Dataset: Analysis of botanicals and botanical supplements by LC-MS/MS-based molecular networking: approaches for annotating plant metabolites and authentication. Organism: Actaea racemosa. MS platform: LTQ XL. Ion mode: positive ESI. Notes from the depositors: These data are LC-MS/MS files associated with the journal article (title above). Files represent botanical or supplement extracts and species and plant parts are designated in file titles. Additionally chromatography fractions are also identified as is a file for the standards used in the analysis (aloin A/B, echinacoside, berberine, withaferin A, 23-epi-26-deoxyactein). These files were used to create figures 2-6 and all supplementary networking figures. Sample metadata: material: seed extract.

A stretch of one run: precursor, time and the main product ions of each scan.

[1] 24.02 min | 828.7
768.7 1000
770.8 225
760.8 179
769.7 98
814.3 82
803.1 80
760.2 70
829.0 52
567.6 49
779.4 33
799.6 30
809.9 26
813.5 25
784.0 25
748.9 24
624.9 24
811.7 21
809.1 19
811.1 17
796.7 17
795.4 17
808.3 17

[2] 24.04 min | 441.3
372.9 1000
368.0 630
378.3 417
207.0 335
324.9 320
383.1 267
315.1 241
208.9 125
385.9 108
435.4 90
331.7 84
291.4 68
398.1 61
309.4 54
420.5 53
281.3 47
405.6 43
257.3 43
313.1 43
277.2 43
423.2 43
322.7 41

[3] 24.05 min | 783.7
723.7 1000
725.8 358
783.8 332
774.3 140
775.5 72
736.0 71
764.3 52
764.9 45
772.0 42
753.2 39
769.0 37
765.8 34
666.9 31
759.6 26
754.2 23
779.7 23
665.2 22
730.7 20
724.7 19
687.2 19
755.1 18
587.9 18

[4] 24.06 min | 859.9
859.8 1000
773.7 525
774.7 189
595.5 122
845.4 91
507.5 70
842.2 67
419.5 61
830.7 54
801.8 54
611.5 48
815.6 44
567.6 42
836.9 41
787.7 36
287.3 33
733.6 33
523.6 32
848.1 31
596.6 30
375.2 29
846.4 27

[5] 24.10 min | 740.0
739.7 1000
679.6 491
681.7 207
700.8 90
728.4 87
722.9 75
730.1 71
720.2 61
725.1 60
710.1 60
732.9 53
731.1 50
682.8 46
673.1 45
695.8 28
721.6 24
608.8 24
694.9 20
672.4 20
717.3 18
698.2 18
612.2 17

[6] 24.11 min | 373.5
357.2 1000
355.4 874
373.7 484
315.5 410
256.9 189
247.3 180
284.1 159
356.3 137
240.3 116
327.5 113
255.0 101
301.4 95
303.9 71
314.2 69
313.4 66
329.5 64
337.3 60
345.5 60
304.5 57
104.7 48
161.0 46
270.6 45

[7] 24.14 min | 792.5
724.7 1000
746.7 161
723.7 154
777.7 125
781.2 95
778.7 89
775.1 76
766.9 47
760.3 45
765.6 45
548.9 43
780.2 41
758.1 39
734.7 38
638.5 37
755.5 29
676.6 28
659.0 25
736.0 22
772.6 21
706.8 21
732.8 21

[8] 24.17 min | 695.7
695.8 1000
635.7 436
637.7 202
666.5 192
677.7 142
686.5 132
661.6 101
685.9 72
639.1 58
676.5 55
587.4 42
558.9 41
627.7 38
675.3 33
659.7 32
636.5 31
681.1 30
665.3 30
652.6 27
588.7 23
679.9 21
519.3 20

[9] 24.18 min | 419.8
293.3 1000
401.4 859
419.4 695
357.1 409
356.2 289
361.5 281
319.3 213
273.2 199
221.1 160
410.9 144
155.0 140
383.7 130
373.4 125
375.2 116
347.5 96
387.3 92
359.5 91
140.8 90
216.9 74
279.3 71
230.9 70
348.4 67

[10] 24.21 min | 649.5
591.6 1000
649.7 396
592.6 123
561.7 34
485.5 33
605.5 28
451.3 20
547.6 18
631.5 17
393.3 16
415.5 13
517.6 13
606.6 12
490.9 11
495.5 11

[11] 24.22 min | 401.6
401.4 1000
332.9 213
217.0 100
343.2 52
265.0 50
383.5 39
344.1 23
373.5 21
341.3 19
366.4 15
206.2 13
274.8 12
369.0 11
243.2 11
371.6 10
271.0 10
287.1 9
285.0 7
227.1 7
273.0 6

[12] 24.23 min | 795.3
679.6 1000
726.7 295
708.6 290
737.7 227
735.6 212
709.6 182
780.3 179
736.6 155
668.7 135
783.1 115
764.1 114
795.3 107
778.0 95
781.3 89
784.2 86
491.6 83
766.0 80
751.6 70
769.9 55
669.8 54
766.8 54
707.7 51

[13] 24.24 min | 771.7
771.7 1000
685.6 781
686.7 291
507.5 158
645.5 114
711.7 85
699.6 76
727.6 70
419.4 70
523.4 63
479.5 55
551.5 44
331.3 40
375.4 36
667.7 34
271.1 33
646.6 31
287.2 27
508.5 26
435.4 25
243.2 25
759.6 23

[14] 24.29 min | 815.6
815.7 1000
729.6 836
730.7 219
551.5 185
689.6 108
463.5 99
567.4 73
595.7 71
523.5 70
743.7 68
375.3 53
479.5 42
419.4 41
715.6 34
800.2 29
801.3 25
287.3 24
552.6 24
315.3 22
507.6 22
435.4 21
271.4 17

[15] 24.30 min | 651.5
651.7 1000
591.7 483
593.8 261
622.5 254
633.7 160
592.7 113
632.4 107
631.7 90
643.4 81
636.3 77
641.9 61
640.0 48
637.0 40
272.3 39
616.0 38
415.4 37
607.7 35
379.6 28
295.4 27
582.0 26
319.2 23
506.4 21

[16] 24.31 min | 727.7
727.7 1000
641.6 875
642.6 231
463.5 196
601.6 115
655.7 93
479.5 89
375.4 71
435.4 54
331.3 49
507.4 45
271.3 41
602.6 37
287.2 34
464.5 33
315.2 32
480.6 31
419.3 28
391.4 27
712.6 24
243.1 22
669.3 20

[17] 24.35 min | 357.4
357.3 1000
311.4 291
339.3 236
267.0 164
229.2 156
298.1 123
245.2 121
342.5 119
289.0 102
268.1 74
297.2 66
274.4 52
258.1 50
315.8 44
243.2 44
326.7 43
298.8 41
230.7 41
273.3 37
255.2 36
202.1 28
269.1 28

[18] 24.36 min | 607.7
607.7 1000
589.6 138
549.7 69
590.6 69
519.3 35
547.7 26
598.2 24
543.9 21
535.4 20
507.7 17
405.5 17
463.7 16
445.4 14
475.5 12
461.8 12
335.7 11
379.5 11
331.4 11
473.6 11
346.3 11
375.3 11
563.9 8

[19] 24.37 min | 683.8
683.6 1000
597.6 473
419.4 244
598.6 188
611.6 165
557.5 160
287.3 101
331.3 98
435.3 93
243.1 64
315.2 50
271.2 50
420.3 42
391.2 42
303.3 34
463.2 30
375.4 29
676.1 29
625.6 27
558.6 25
640.9 24
259.4 23

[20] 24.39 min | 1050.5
982.2 1000
1033.6 890
798.8 451
963.2 418
1011.6 407
971.2 391
1035.1 360
1042.8 345
1018.2 307
788.7 275
1036.5 259
1009.7 254
843.9 220
989.6 216
786.9 205
993.0 204
1007.9 190
964.1 148
808.8 144
1031.9 123
1037.9 107
1006.6 106

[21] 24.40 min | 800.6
741.5 1000
617.7 582
732.7 350
684.6 223
742.6 216
700.3 195
783.0 154
674.7 146
791.2 140
771.5 131
777.8 127
740.8 121
786.0 108
781.2 96
788.9 76
746.9 70
729.7 67
800.2 62
783.6 59
726.0 58
701.8 56
682.8 56

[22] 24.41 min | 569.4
569.6 1000
415.5 743
500.7 372
551.6 294
287.2 241
265.2 205
525.5 204
221.2 197
243.2 197
177.2 149
481.5 147
309.2 123
327.2 101
432.9 97
442.9 94
549.8 81
511.3 73
554.1 72
397.4 69
509.5 68
198.8 63
371.1 61

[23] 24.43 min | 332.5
240.2 1000
212.2 388
118.9 300
214.3 95
241.4 37
216.9 26
116.9 24
136.1 11

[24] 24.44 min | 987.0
792.8 1000
782.7 943
918.5 431
967.2 423
927.5 345
790.7 290
972.3 274
971.6 271
965.7 238
850.9 220
947.6 213
870.5 206
975.4 199
916.8 196
800.8 188
802.7 184
969.5 144
794.0 141
959.4 131
860.8 125
942.5 107
966.5 105

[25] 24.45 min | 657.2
588.8 1000
622.2 602
648.6 578
508.6 507
648.0 476
520.9 378
612.4 372
628.2 348
530.7 336
641.7 308
645.4 300
620.7 289
611.4 282
597.8 243
637.3 233
638.9 164
596.6 151
483.2 150
598.7 147
539.0 142
414.6 112
393.0 110

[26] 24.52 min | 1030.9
962.6 1000
1005.2 393
1001.4 385
826.7 353
1011.1 338
1002.1 218
894.9 217
1017.1 188
904.7 176
836.6 170
942.8 124
788.8 113
1015.5 103
579.9 98
902.4 94
776.9 90
1020.1 90
972.1 86
914.6 85
931.7 82
778.8 80
846.5 72

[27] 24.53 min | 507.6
507.5 1000
381.3 798
421.3 510
243.1 334
382.4 288
422.4 188
259.3 159
449.6 140
489.3 125
436.5 98
438.9 95
155.1 76
463.4 75
439.8 69
244.1 63
377.3 59
199.2 55
464.5 54
215.2 53
347.5 53
435.4 49
493.2 45

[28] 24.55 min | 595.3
509.5 1000
595.6 889
469.4 679
331.3 429
523.4 195
243.2 176
347.5 155
271.2 121
315.3 106
526.8 105
287.3 99
199.1 73
537.5 68
375.3 61
257.1 59
458.9 55
510.6 53
259.2 51
227.2 50
273.2 43
551.6 42
303.2 37

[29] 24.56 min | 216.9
80.8 1000
90.8 164
148.8 164
217.1 59
158.9 51
134.8 14
175.8 13
184.1 12
189.0 12

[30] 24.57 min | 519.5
393.0 1000
519.7 808
450.8 393
402.9 353
519.1 306
400.8 225
501.7 201
391.0 188
382.9 179
490.5 146
343.6 67
487.6 54
459.6 54
461.1 50
476.8 37
332.8 30
401.4 30
461.7 27
462.6 27
281.2 22
198.9 22
434.7 16

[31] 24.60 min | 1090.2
1090.0 1000
1021.8 912
1014.3 746
1046.7 719
1071.5 656
1070.6 647
1040.6 433
1041.8 395
842.7 361
1031.7 360
969.0 342
995.8 260
994.9 259
1020.9 236
702.0 226
655.6 224
1061.3 208
827.7 199
1060.5 172
953.5 162
1015.7 149
924.6 147

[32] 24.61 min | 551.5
551.7 1000
425.3 985
465.4 665
287.2 652
298.4 552
271.3 407
479.5 354
199.2 275
243.2 159
493.5 151
331.4 149
466.5 148
303.2 147
215.2 114
414.9 97
299.4 92
426.5 92
509.9 81
227.1 78
480.5 75
483.1 70
361.3 55

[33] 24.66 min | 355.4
218.9 1000
227.0 678
267.2 161
324.4 145
216.9 98
235.0 95
314.8 70
229.0 58
257.5 57
339.4 56
286.9 45
337.6 39
266.5 35
289.5 34
127.9 31
338.5 30
88.7 30
317.0 28
285.1 26
314.0 26
319.3 22
297.4 20

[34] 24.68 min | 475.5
475.5 1000
457.4 358
417.2 156
406.9 100
293.4 67
446.0 59
279.2 49
401.4 45
269.0 38
467.0 36
357.5 36
335.5 35
337.3 35
469.1 33
387.4 31
429.5 28
422.9 26
303.2 25
377.7 25
358.8 24
415.8 20
346.5 16

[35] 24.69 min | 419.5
293.3 1000
171.1 163
419.4 132
333.4 129
292.3 96
155.0 81
294.4 80
401.3 54
351.1 35
199.1 31
347.4 30
359.7 28
361.3 25
305.4 25
331.6 24
277.3 22
375.3 20
186.9 19
321.9 16
232.9 14
317.6 13
362.3 12

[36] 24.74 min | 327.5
208.9 1000
258.8 597
210.8 358
200.8 133
206.9 131
133.1 113
327.2 71
187.1 33
223.2 30
268.4 22
216.4 22
266.9 18
199.0 18
184.0 17
227.0 11
226.2 10

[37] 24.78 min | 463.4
337.2 1000
463.6 301
377.3 276
199.1 212
394.9 206
215.2 149
338.3 99
405.5 51
378.4 51
186.0 50
391.5 41
379.4 37
243.2 36
216.5 25
171.0 23
400.5 22
155.8 22
155.1 20
217.1 18
392.5 17
305.3 16
427.5 15

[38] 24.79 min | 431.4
431.5 1000
362.9 726
413.5 301
312.6 261
314.9 183
226.9 164
372.7 156
198.7 132
371.5 80
401.4 73
303.0 71
333.1 68
387.3 66
294.8 56
395.3 41
159.0 40
329.6 31
411.7 26
277.3 25
345.0 23
289.4 22
196.9 22

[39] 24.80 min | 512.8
444.9 1000
394.7 635
384.9 619
386.7 566
396.9 458
495.4 261
392.9 159
376.9 146
453.5 124
465.5 67
445.5 66
345.3 63
258.9 62
321.4 53
414.8 51
266.8 44
275.1 38
270.9 36
425.4 33
278.2 29
326.8 29
451.3 26

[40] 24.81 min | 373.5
373.5 1000
305.0 146
355.2 120
256.9 97
254.9 49
313.3 45
314.3 31
240.3 29
312.5 28
315.4 26
284.3 21
245.2 19
219.0 15
221.0 15
226.6 13
301.1 11
133.1 10
157.0 10
222.0 9
189.0 8
234.8 6

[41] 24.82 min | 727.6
727.6 1000
641.5 867
642.6 189
463.4 177
435.5 127
601.5 111
375.4 93
464.5 74
655.5 68
376.4 62
479.4 61
658.7 52
507.4 49
712.8 46
627.5 46
271.3 41
257.2 39
419.3 37
669.8 34
687.2 33
331.3 29
243.3 28

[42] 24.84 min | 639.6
639.6 1000
553.5 594
513.4 235
554.6 160
375.3 131
419.4 88
287.3 75
514.4 62
567.6 57
391.4 53
271.2 50
568.5 44
243.1 36
331.3 31
376.3 27
315.3 27
359.5 25
631.0 23
288.3 22
301.4 21
257.2 21
227.1 20

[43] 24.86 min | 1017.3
822.9 1000
1003.2 947
988.1 753
812.7 684
1005.7 498
948.6 470
991.5 402
744.7 395
848.7 332
917.8 319
1007.6 262
1017.0 256
981.7 175
823.5 148
760.5 138
891.9 114
997.2 109
960.9 103
675.7 102
986.0 97
901.0 97
889.7 86

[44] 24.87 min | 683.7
683.7 1000
597.6 735
598.6 192
419.4 154
557.4 138
435.4 91
287.2 73
611.6 70
558.5 67
271.4 55
463.5 54
331.3 46
391.4 42
669.4 40
375.5 40
243.3 39
655.3 36
614.8 35
347.3 35
625.4 31
667.5 30
303.5 26

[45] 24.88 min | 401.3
333.0 1000
401.5 558
216.9 546
275.0 403
264.8 341
343.4 252
311.4 197
342.8 176
227.0 124
383.4 76
206.8 63
285.1 43
289.4 43
312.3 39
272.9 38
301.2 34
282.6 29
371.5 24
197.0 23
284.4 22
283.5 20
277.0 19

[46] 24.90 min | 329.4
209.0 1000
261.0 856
210.8 597
268.3 370
329.4 179
287.8 160
217.1 116
96.7 98
249.2 80
302.3 73
214.3 62
205.2 52
283.1 50
311.3 39
177.1 38
182.0 37
212.8 35
271.7 35
290.8 34
202.8 31
201.0 30
229.2 28

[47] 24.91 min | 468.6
400.8 1000
342.8 246
216.9 108
227.0 79
353.1 75
313.0 37
234.9 30
468.5 27
232.9 24
362.3 24
411.0 24
401.5 19
287.0 19
394.6 18
332.8 17
397.7 16
271.4 15
387.5 15
206.9 14

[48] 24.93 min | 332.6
240.3 1000
212.2 350
119.0 337
241.3 123
216.9 104
214.3 96
117.0 16
206.8 14
120.0 13
213.1 11

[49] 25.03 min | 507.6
381.2 1000
507.5 802
421.3 589
243.0 228
382.4 176
422.4 161
391.0 156
438.9 129
259.3 114
287.2 110
171.0 81
155.0 56
489.5 50
436.5 41
435.4 38
200.1 38
199.1 38
215.1 31
227.2 27
449.4 27
407.4 20
463.4 19

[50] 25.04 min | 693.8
693.7 1000
635.6 112
664.3 38
525.4 35
682.1 19
683.6 17
526.6 16
665.3 16
679.1 13
674.0 10
657.2 9
684.2 8
649.6 6
420.7 6
647.4 6
577.9 6

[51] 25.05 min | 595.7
595.6 1000
509.4 637
469.4 308
510.6 217
331.3 136
523.6 55
470.5 54
243.2 47
347.4 42
199.0 36
375.3 36
303.3 35
287.3 32
259.1 30
524.4 25
463.6 24
271.1 23
273.3 21
315.3 20
183.2 19
495.6 19
525.9 18

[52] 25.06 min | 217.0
80.7 1000
90.8 158
148.9 127
159.0 62
217.1 39
189.2 20
175.9 13

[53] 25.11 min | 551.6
465.4 1000
551.5 931
425.3 498
287.2 312
298.3 301
466.5 187
271.1 152
299.6 150
426.4 122
303.4 100
199.1 94
331.3 90
483.1 63
243.2 47
479.7 41
493.3 37
200.1 37
214.9 31
505.1 30
509.2 28
510.0 27
488.4 25

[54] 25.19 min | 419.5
293.1 1000
419.4 169
333.3 153
294.1 121
401.5 50
154.9 49
350.7 39
319.4 36
171.1 28
361.2 23
334.2 22
348.1 21
229.3 19
173.7 18
141.9 16
384.1 13
199.1 12
359.6 12
356.3 12

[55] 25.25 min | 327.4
208.9 1000
258.9 591
206.9 214
210.8 201
211.9 36
243.3 32
309.2 26
327.5 26
198.9 24
201.0 20
286.0 20
291.3 18
269.1 18
283.2 16
245.0 15

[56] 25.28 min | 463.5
337.3 1000
463.5 337
377.4 306
394.8 177
338.2 163
199.1 120
215.1 109
378.3 97
243.2 60
400.3 46
216.9 43
227.0 37
405.5 34
427.4 32
391.4 31
186.0 28
155.2 23
434.6 23
419.4 22
374.3 18
445.7 17
171.0 17

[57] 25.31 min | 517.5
517.5 1000
349.3 243
390.8 162
401.0 85
448.8 42
499.7 40
488.5 39
459.4 32
350.3 31
498.9 23
380.8 22
391.6 21
444.6 21
217.0 13
457.5 12
508.8 10
399.3 8
322.8 7
347.4 7
259.3 7
433.0 7
401.7 7

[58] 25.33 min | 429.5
429.5 1000
371.3 150
411.4 125
361.0 56
394.6 55
393.3 40
412.0 25
292.1 19
369.3 18
302.1 18
201.1 14
341.0 13
321.1 13
409.6 12
301.3 12
385.2 10
188.9 9
383.1 9
322.1 7
387.7 7
261.3 7
372.0 6

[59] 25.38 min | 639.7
639.7 1000
553.6 955
554.6 258
513.4 237
375.4 158
287.2 117
283.4 90
311.5 89
419.4 86
514.5 84
284.5 70
271.3 48
391.3 46
567.6 46
312.4 42
346.9 41
243.2 39
288.3 34
359.3 33
493.6 32
315.2 31
568.5 31

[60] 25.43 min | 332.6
240.2 1000
212.2 347
119.0 268
216.9 167
241.3 108
214.3 82
207.0 25
117.0 24
287.2 12

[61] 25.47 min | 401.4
401.6 1000
333.0 817
217.0 414
343.2 353
274.9 289
264.8 226
284.3 69
272.8 67
383.5 61
341.2 57
312.4 56
365.3 53
318.1 49
227.0 43
301.4 40
219.1 38
356.5 36
333.7 35
207.0 27
311.5 26
357.4 23
287.2 22

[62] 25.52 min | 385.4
385.6 1000
256.8 422
258.9 413
267.0 343
317.1 199
367.3 184
269.0 126
313.2 115
273.1 101
324.7 97
217.3 97
327.2 83
349.4 37
339.4 36
301.4 34
325.6 32
198.7 32
347.4 30
300.4 21
354.4 18
246.1 15
265.1 13

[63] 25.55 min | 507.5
381.2 1000
421.4 752
507.5 711
438.8 302
422.4 235
243.2 201
382.4 157
391.0 122
171.0 119
155.0 89
259.2 82
317.2 62
444.6 51
405.4 50
463.4 47
271.1 44
439.6 43
449.2 37
155.9 37
244.3 30
214.1 30
477.2 30
